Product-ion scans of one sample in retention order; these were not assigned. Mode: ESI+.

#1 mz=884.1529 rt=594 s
115.070 [381]
117.087 [263]
157.121 [436]
159.132 [274]
175.130 [1000]
230.147 [267]
233.176 [764]
291.216 [259]
321.224 [300]
349.258 [311]
407.302 [305]
590.436 [291]
762.556 [336]
884.150 [616]

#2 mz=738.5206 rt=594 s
99.077 [178]
108.083 [161]
115.072 [400]
117.087 [793]
147.098 [159]
157.120 [496]
175.129 [360]
186.119 [184]
191.124 [189]
233.171 [1000]
349.256 [195]
457.311 [157]
563.369 [217]
738.525 [244]

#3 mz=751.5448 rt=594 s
89.055 [186]
99.076 [177]
115.072 [327]
117.086 [799]
133.080 [230]
147.098 [153]
157.119 [580]
175.130 [1000]
177.113 [166]
197.108 [184]
215.160 [167]
233.173 [567]
709.476 [136]
751.534 [148]

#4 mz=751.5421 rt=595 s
87.038 [140]
99.074 [183]
115.072 [362]
117.087 [918]
133.085 [203]
147.101 [115]
157.119 [205]
175.130 [1000]
177.109 [250]
191.124 [169]
233.173 [684]
291.213 [278]
337.107 [186]
381.249 [114]

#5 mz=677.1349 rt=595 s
117.085 [28]
175.128 [45]
233.175 [26]
337.103 [459]
338.107 [51]
365.135 [1000]
366.139 [139]

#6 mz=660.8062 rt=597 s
108.083 [208]
115.072 [274]
117.086 [384]
157.118 [351]
159.138 [198]
175.130 [1000]
233.171 [598]
239.150 [192]
349.263 [248]
371.233 [203]
435.260 [207]
447.297 [241]
521.335 [227]
657.494 [220]

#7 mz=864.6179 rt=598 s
99.078 [365]
115.073 [770]
117.089 [890]
157.117 [917]
159.135 [403]
175.132 [855]
186.121 [460]
206.139 [332]
215.141 [544]
233.172 [941]
273.188 [371]
291.213 [757]
505.330 [337]
864.618 [1000]

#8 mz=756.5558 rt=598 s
99.076 [39]
117.085 [80]
133.081 [50]
175.126 [44]
337.111 [69]
365.139 [39]
377.216 [34]
460.810 [32]
563.377 [37]
578.334 [36]
597.355 [41]
621.415 [34]
679.458 [33]
756.560 [1000]

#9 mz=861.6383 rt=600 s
115.069 [368]
117.088 [894]
157.117 [358]
175.130 [1000]
176.132 [250]
215.162 [318]
233.171 [938]
235.156 [217]
291.213 [482]
349.262 [262]
375.231 [310]
407.304 [315]
447.283 [253]
861.630 [511]

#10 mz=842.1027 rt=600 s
117.086 [343]
133.084 [364]
157.117 [507]
175.131 [592]
186.118 [478]
215.141 [362]
233.172 [1000]
273.184 [402]
291.214 [281]
447.293 [243]
505.333 [424]
523.386 [296]
839.629 [288]
842.103 [401]

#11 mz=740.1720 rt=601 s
115.071 [263]
117.087 [722]
133.081 [300]
157.119 [463]
159.137 [270]
175.129 [897]
177.109 [411]
197.112 [349]
233.172 [1000]
291.213 [317]
429.283 [295]
505.335 [235]
679.458 [387]
680.459 [269]

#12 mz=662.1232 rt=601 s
115.072 [297]
117.087 [1000]
133.083 [273]
175.128 [615]
233.171 [506]
291.215 [247]
297.188 [346]
319.177 [238]
377.211 [432]
435.256 [260]
447.288 [268]
505.335 [251]
607.353 [239]
621.419 [282]

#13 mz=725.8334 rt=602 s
115.071 [358]
117.086 [1000]
118.091 [330]
133.084 [244]
175.130 [867]
233.172 [660]
244.168 [288]
291.210 [533]
331.221 [278]
337.104 [243]
447.292 [391]
563.372 [270]
621.427 [347]
725.831 [414]

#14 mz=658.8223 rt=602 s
99.077 [240]
117.087 [329]
133.082 [274]
175.130 [1000]
233.173 [510]
291.217 [243]
349.254 [199]
435.251 [252]
563.370 [256]
609.374 [351]
620.596 [188]
638.606 [271]
639.602 [295]
656.624 [232]

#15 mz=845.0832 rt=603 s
117.086 [431]
157.119 [360]
175.131 [519]
186.120 [314]
233.174 [399]
244.162 [309]
273.186 [397]
447.295 [363]
505.334 [434]
621.413 [264]
737.499 [265]
842.105 [288]
842.608 [577]
845.084 [1000]

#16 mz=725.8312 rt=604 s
99.077 [291]
108.082 [184]
117.087 [533]
157.116 [301]
175.129 [1000]
233.173 [623]
273.194 [219]
389.269 [244]
447.290 [288]
505.327 [258]
563.371 [366]
621.417 [286]
679.462 [191]
725.826 [425]

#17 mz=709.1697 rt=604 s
99.076 [32]
117.087 [53]
133.086 [26]
157.120 [65]
175.130 [131]
233.172 [61]
291.221 [25]
365.136 [1000]
366.137 [216]
367.142 [59]
447.297 [20]

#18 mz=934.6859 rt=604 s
99.076 [452]
103.072 [286]
115.069 [738]
117.087 [892]
157.120 [458]
175.130 [669]
194.120 [266]
233.177 [515]
235.159 [298]
270.707 [263]
289.201 [302]
441.327 [253]
690.502 [351]
934.688 [1000]

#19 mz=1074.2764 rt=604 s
117.086 [220]
157.117 [159]
159.135 [158]
175.130 [147]
319.734 [186]
358.277 [143]
360.253 [142]
389.241 [157]
502.888 [152]
505.351 [148]
853.585 [143]
1071.778 [200]
1072.282 [260]
1074.283 [1000]

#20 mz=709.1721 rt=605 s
115.075 [36]
117.087 [80]
157.120 [57]
175.130 [125]
176.130 [27]
233.173 [90]
291.215 [32]
337.100 [36]
349.257 [23]
365.135 [1000]
366.138 [242]
367.137 [25]
447.284 [20]

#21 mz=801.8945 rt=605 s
99.076 [328]
115.072 [290]
117.085 [792]
133.081 [200]
157.118 [487]
175.133 [1000]
176.135 [291]
233.171 [802]
291.211 [675]
349.265 [253]
379.241 [216]
465.340 [197]
621.421 [209]
801.896 [352]

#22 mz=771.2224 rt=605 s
87.040 [217]
99.076 [228]
115.070 [242]
117.086 [419]
133.081 [196]
157.119 [730]
158.123 [193]
166.119 [182]
175.130 [1000]
215.162 [187]
233.177 [285]
291.214 [186]
505.344 [199]
651.425 [256]

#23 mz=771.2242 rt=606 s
115.069 [250]
117.086 [334]
157.120 [438]
175.130 [1000]
215.157 [256]
230.147 [133]
233.172 [421]
273.205 [159]
291.212 [342]
361.218 [164]
419.267 [120]
453.284 [158]
621.414 [121]
679.456 [197]

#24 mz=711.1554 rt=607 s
115.071 [177]
117.086 [500]
133.082 [112]
157.120 [215]
175.130 [480]
177.106 [120]
233.171 [385]
291.219 [133]
365.134 [1000]
366.136 [543]
367.144 [91]
389.249 [166]
447.285 [112]
505.330 [155]

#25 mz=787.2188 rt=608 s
99.077 [248]
115.071 [468]
117.088 [810]
157.117 [650]
158.124 [161]
175.130 [1000]
177.110 [199]
191.125 [160]
197.111 [191]
233.172 [970]
291.215 [275]
337.101 [159]
365.135 [208]
445.227 [170]

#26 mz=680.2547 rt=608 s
175.130 [27]
337.102 [461]
338.106 [82]
365.134 [1000]
366.137 [253]
367.140 [21]

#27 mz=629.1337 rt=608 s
115.072 [277]
117.087 [818]
157.118 [426]
175.129 [877]
191.124 [234]
233.171 [1000]
291.213 [521]
331.207 [205]
347.194 [222]
405.244 [329]
463.291 [238]
503.318 [243]
505.331 [340]
506.333 [219]

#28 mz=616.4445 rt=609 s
115.071 [600]
117.087 [1000]
157.118 [249]
175.130 [736]
233.173 [743]
291.212 [601]
361.226 [254]
419.259 [450]
447.295 [378]
477.305 [284]
505.335 [360]
535.341 [307]
563.378 [480]
613.487 [326]

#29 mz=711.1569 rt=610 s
115.070 [188]
117.086 [231]
157.118 [263]
175.128 [501]
233.172 [323]
234.176 [160]
291.213 [135]
365.134 [1000]
366.139 [420]
389.235 [110]
447.288 [170]
523.312 [111]
563.378 [109]
581.352 [114]

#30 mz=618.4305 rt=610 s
117.085 [456]
157.119 [445]
175.129 [1000]
233.173 [596]
291.217 [365]
337.100 [309]
389.249 [577]
419.254 [277]
445.271 [316]
447.291 [692]
477.301 [321]
505.330 [458]
563.377 [361]
593.380 [384]

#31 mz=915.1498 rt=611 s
115.072 [377]
117.088 [431]
157.119 [471]
172.106 [199]
175.128 [584]
215.158 [202]
233.171 [710]
291.212 [218]
407.300 [159]
704.513 [191]
907.160 [170]
912.665 [471]
913.175 [430]
915.150 [1000]

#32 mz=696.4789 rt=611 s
115.071 [457]
117.087 [935]
157.120 [678]
175.131 [1000]
177.109 [429]
233.173 [982]
291.214 [357]
349.256 [289]
375.231 [511]
389.250 [371]
505.328 [303]
653.402 [275]
693.565 [387]
694.574 [317]

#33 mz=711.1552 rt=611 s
117.088 [338]
157.120 [235]
175.129 [406]
233.171 [391]
291.215 [111]
365.133 [1000]
366.138 [645]
389.232 [166]
447.287 [208]
505.328 [214]
523.309 [110]
639.380 [107]
679.457 [137]
697.432 [140]

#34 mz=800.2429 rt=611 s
87.040 [153]
99.074 [190]
115.072 [263]
117.086 [826]
157.116 [538]
159.133 [204]
175.129 [1000]
233.173 [691]
249.169 [145]
291.214 [382]
337.094 [152]
447.305 [160]
622.416 [155]
679.460 [159]

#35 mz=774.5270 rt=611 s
99.074 [207]
115.072 [201]
117.087 [1000]
133.081 [198]
157.119 [268]
159.136 [198]
175.129 [826]
233.174 [516]
235.155 [234]
389.242 [166]
447.293 [200]
679.455 [168]
709.471 [202]
737.492 [168]

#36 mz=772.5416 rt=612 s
87.040 [152]
108.083 [142]
115.071 [308]
117.087 [859]
133.082 [318]
157.118 [318]
159.136 [174]
175.129 [1000]
176.134 [209]
201.123 [138]
215.160 [205]
233.172 [575]
291.216 [322]
695.458 [137]

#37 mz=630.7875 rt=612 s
99.077 [234]
117.085 [1000]
157.119 [325]
175.130 [683]
233.170 [619]
291.220 [214]
337.102 [354]
387.233 [269]
389.251 [278]
445.277 [196]
447.297 [184]
505.333 [226]
521.328 [311]
579.371 [187]

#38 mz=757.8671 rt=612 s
99.076 [171]
117.087 [554]
133.083 [230]
157.118 [628]
175.128 [1000]
177.110 [260]
233.170 [593]
291.212 [418]
337.103 [306]
349.249 [158]
445.229 [458]
563.379 [281]
723.491 [155]
737.510 [166]

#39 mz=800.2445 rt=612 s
99.078 [231]
115.073 [179]
117.087 [750]
133.083 [237]
157.120 [747]
166.125 [256]
175.129 [1000]
177.104 [186]
191.121 [227]
233.172 [780]
291.217 [182]
302.209 [193]
349.261 [218]
563.375 [179]

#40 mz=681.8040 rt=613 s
117.087 [35]
157.119 [21]
175.130 [40]
233.173 [42]
337.103 [411]
338.106 [124]
339.110 [21]
365.134 [1000]
366.135 [266]
367.141 [40]

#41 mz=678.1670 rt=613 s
117.087 [34]
157.118 [21]
175.130 [49]
233.173 [48]
337.103 [478]
338.108 [92]
365.134 [1000]
366.139 [207]
367.140 [22]

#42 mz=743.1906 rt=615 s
115.072 [470]
117.087 [945]
133.081 [301]
157.118 [399]
175.129 [1000]
215.142 [227]
233.171 [980]
291.213 [279]
337.110 [215]
391.225 [218]
447.308 [225]
551.340 [224]
740.561 [722]
741.567 [533]

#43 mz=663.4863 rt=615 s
115.070 [451]
117.088 [723]
133.081 [318]
157.121 [482]
175.129 [1000]
233.169 [979]
291.215 [240]
389.251 [189]
395.243 [187]
419.258 [240]
535.346 [254]
549.362 [335]
564.376 [203]
621.408 [252]

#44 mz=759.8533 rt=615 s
99.077 [293]
115.070 [414]
117.088 [1000]
133.082 [316]
157.119 [757]
175.130 [991]
177.109 [451]
233.170 [506]
235.155 [229]
291.217 [239]
391.236 [235]
445.232 [657]
447.288 [224]
759.848 [450]

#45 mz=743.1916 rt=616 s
99.074 [256]
115.071 [327]
117.087 [535]
133.082 [177]
157.122 [261]
175.128 [649]
215.158 [209]
233.172 [1000]
234.172 [179]
273.185 [196]
291.218 [308]
349.257 [214]
740.562 [390]
741.564 [387]

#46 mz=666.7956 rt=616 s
115.071 [374]
117.088 [750]
133.082 [405]
157.118 [440]
175.130 [1000]
233.174 [573]
291.211 [235]
389.247 [333]
447.288 [242]
477.307 [242]
563.376 [285]
565.351 [308]
621.415 [459]
623.396 [249]

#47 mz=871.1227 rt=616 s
117.086 [489]
157.117 [346]
175.129 [1000]
186.120 [379]
233.172 [671]
244.163 [518]
273.184 [501]
291.212 [289]
302.208 [452]
407.298 [287]
621.419 [280]
868.634 [440]
869.136 [383]
871.122 [840]

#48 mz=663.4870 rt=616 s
115.072 [271]
117.086 [1000]
157.122 [379]
175.128 [979]
177.107 [280]
233.171 [827]
291.214 [460]
389.247 [218]
447.284 [283]
449.270 [221]
505.329 [314]
621.415 [201]
623.391 [355]
651.426 [196]

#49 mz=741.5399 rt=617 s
87.040 [138]
99.076 [127]
115.072 [230]
117.087 [838]
133.081 [165]
157.119 [534]
175.128 [1000]
233.172 [471]
291.216 [144]
349.260 [138]
389.265 [127]
435.260 [120]
679.459 [118]
737.508 [120]

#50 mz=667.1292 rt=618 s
115.070 [455]
117.087 [540]
133.081 [271]
157.122 [293]
175.131 [1000]
177.108 [281]
233.171 [744]
291.213 [345]
389.248 [395]
391.223 [258]
447.292 [583]
449.269 [308]
505.332 [335]
563.374 [428]

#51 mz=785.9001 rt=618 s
115.071 [518]
117.086 [627]
157.118 [450]
159.134 [266]
175.129 [1000]
191.124 [211]
233.171 [558]
291.214 [489]
445.230 [254]
446.279 [180]
503.322 [173]
505.326 [177]
563.388 [228]
679.453 [287]

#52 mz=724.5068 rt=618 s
115.070 [213]
117.085 [569]
157.119 [455]
175.128 [1000]
215.141 [205]
233.173 [646]
273.181 [236]
291.216 [260]
389.259 [186]
447.288 [194]
505.332 [252]
563.378 [235]
621.418 [303]
679.462 [264]

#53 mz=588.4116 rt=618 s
115.074 [369]
117.086 [1000]
175.130 [591]
186.117 [387]
233.174 [563]
331.215 [341]
337.107 [355]
389.250 [680]
438.787 [420]
447.297 [875]
467.302 [323]
503.308 [309]
505.335 [729]
563.377 [696]

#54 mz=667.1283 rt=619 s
115.071 [258]
117.086 [1000]
157.119 [489]
175.131 [894]
186.122 [305]
233.172 [819]
291.215 [325]
333.188 [268]
337.103 [255]
389.248 [663]
447.289 [452]
505.329 [417]
621.413 [387]
623.395 [471]

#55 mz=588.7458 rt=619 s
117.085 [339]
175.130 [816]
186.118 [312]
233.175 [609]
255.154 [274]
291.211 [235]
313.197 [292]
331.206 [233]
389.249 [1000]
447.291 [756]
448.300 [378]
467.306 [262]
505.334 [820]
563.375 [575]

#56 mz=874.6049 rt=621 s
117.086 [693]
157.117 [451]
175.129 [615]
186.122 [639]
215.140 [568]
233.173 [666]
244.163 [471]
273.183 [557]
389.254 [418]
563.370 [449]
871.120 [859]
871.620 [579]
872.129 [693]
874.604 [1000]

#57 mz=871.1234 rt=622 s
117.087 [461]
157.118 [401]
175.130 [650]
186.121 [698]
215.141 [576]
233.172 [650]
244.162 [419]
273.184 [639]
291.216 [294]
389.251 [297]
447.294 [347]
563.377 [309]
868.648 [306]
871.124 [1000]

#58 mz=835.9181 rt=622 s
115.070 [345]
117.087 [1000]
118.088 [174]
147.101 [255]
157.119 [699]
175.132 [621]
177.105 [177]
215.159 [168]
233.173 [762]
234.172 [159]
264.184 [163]
291.212 [376]
465.352 [162]
834.265 [193]

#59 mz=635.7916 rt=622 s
99.077 [272]
117.086 [361]
157.119 [219]
175.130 [645]
186.117 [162]
233.170 [1000]
291.213 [202]
292.219 [175]
389.255 [240]
419.257 [205]
447.294 [238]
477.311 [183]
535.339 [163]
621.413 [235]

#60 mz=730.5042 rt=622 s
87.038 [211]
99.076 [294]
115.072 [231]
117.087 [875]
133.084 [198]
157.119 [375]
175.128 [1000]
197.116 [149]
233.171 [411]
234.171 [168]
319.171 [150]
477.301 [188]
637.406 [160]
680.470 [151]

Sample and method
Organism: Mus musculus
Instrument: maXis
Strain: C57BL/6NHsd
Material: feces
Data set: Letrozole Treated Mice Fecal Metabolome
